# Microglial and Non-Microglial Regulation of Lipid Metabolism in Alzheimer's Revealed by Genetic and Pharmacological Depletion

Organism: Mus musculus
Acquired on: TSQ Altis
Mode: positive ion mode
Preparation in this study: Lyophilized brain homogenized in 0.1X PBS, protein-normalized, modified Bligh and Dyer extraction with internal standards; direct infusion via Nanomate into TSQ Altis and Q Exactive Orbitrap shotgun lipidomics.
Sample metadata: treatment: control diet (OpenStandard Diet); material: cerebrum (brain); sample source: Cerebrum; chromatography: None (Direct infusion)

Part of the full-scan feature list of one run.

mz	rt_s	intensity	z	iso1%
760.6	4	2.7e6	1	44
734.5	10	7.7e5	1	13
782.5	10	4.4e5	1	41
788.6	10	4.1e5	-	-
766.6	11	7.1e5	1	47
768.5	11	3.1e5	1	16
970.3	36	3.4e6	1	96
974.7	36	6.1e5	1	79
525.4	37	1.5e7	1	38
593.3	37	1.2e7	1	44
649.3	37	8.8e6	1	45
512.3	37	8.4e6	-	-
667.3	37	8.1e6	1	55
544.3	37	7.3e6	-	-
655.4	37	6.3e6	1	49
747.6	37	5.8e6	1	19
732.4	37	5.8e6	-	-
611.3	37	5.7e6	1	51
513.3	37	5.7e6	1	40
685.3	37	5.4e6	1	53
750.4	37	4.9e6	1	57
613.4	37	4.9e6	1	48
575.4	37	4.4e6	1	49
535.3	37	4.3e6	-	-
565.3	37	4.3e6	1	53
625.4	37	4.2e6	-	-
631.4	37	4.2e6	1	45
579.3	37	4.1e6	-	-
541.4	37	4.1e6	-	-
640.4	37	4.0e6	-	-
540.5	37	3.8e6	-	-
608.4	37	3.7e6	-	-
714.4	37	3.6e6	-	-
669.4	37	3.6e6	-	-
703.4	37	3.4e6	1	69
507.3	37	3.4e6	-	-
551.3	37	3.4e6	-	-
627.4	37	3.4e6	1	55
563.3	37	3.3e6	-	-
515.3	37	3.3e6	-	-
562.3	37	3.2e6	-	-
531.3	37	3.2e6	-	-
675.4	37	3.2e6	1	62
623.4	37	3.1e6	-	-
523.3	37	3.1e6	-	-
845.7	37	3.1e6	1	65
589.3	37	3.0e6	-	-
609.4	37	3.0e6	-	-
687.5	37	3.0e6	1	64
641.4	37	2.9e6	1	64
621.4	37	2.9e6	1	57
503.3	37	2.9e6	1	53
715.5	37	2.9e6	1	47
530.3	37	2.9e6	-	-
654.5	37	2.8e6	-	-
555.4	37	2.8e6	-	-
626.4	37	2.8e6	-	-
647.4	37	2.8e6	-	-
524.3	37	2.8e6	-	-
580.4	37	2.7e6	-	-
615.4	37	2.7e6	1	61
533.3	37	2.7e6	-	-
658.5	37	2.7e6	-	-
705.4	37	2.6e6	1	59
639.4	37	2.6e6	-	-
689.4	37	2.6e6	1	64
546.4	37	2.5e6	-	-
635.4	37	2.5e6	-	-
590.4	37	2.5e6	-	-
564.3	37	2.5e6	-	-
719.5	37	2.5e6	1	65
691.4	37	2.4e6	-	-
592.3	37	2.4e6	-	-
665.3	37	2.4e6	-	-
624.4	37	2.4e6	-	-
709.5	37	2.4e6	-	-
528.3	37	2.3e6	-	-
759.6	37	2.3e6	-	-
557.3	37	2.3e6	-	-
711.5	37	2.2e6	-	-
648.4	37	2.2e6	-	-
577.3	37	2.2e6	-	-
591.3	37	2.2e6	-	-
630.4	37	2.1e6	-	-
822.6	37	2.1e6	-	-
561.3	37	2.1e6	-	-
859.7	37	2.1e6	1	62
532.3	37	2.1e6	-	-
574.5	37	2.0e6	-	-
568.4	37	2.0e6	-	-
552.3	37	2.0e6	-	-
677.4	37	2.0e6	1	67
666.3	37	2.0e6	-	-
584.4	37	1.9e6	-	-
663.4	37	1.9e6	-	-
671.4	37	1.9e6	-	-
643.4	37	1.9e6	-	-
606.4	37	1.9e6	-	-
556.3	37	1.9e6	-	-
672.4	37	1.9e6	-	-
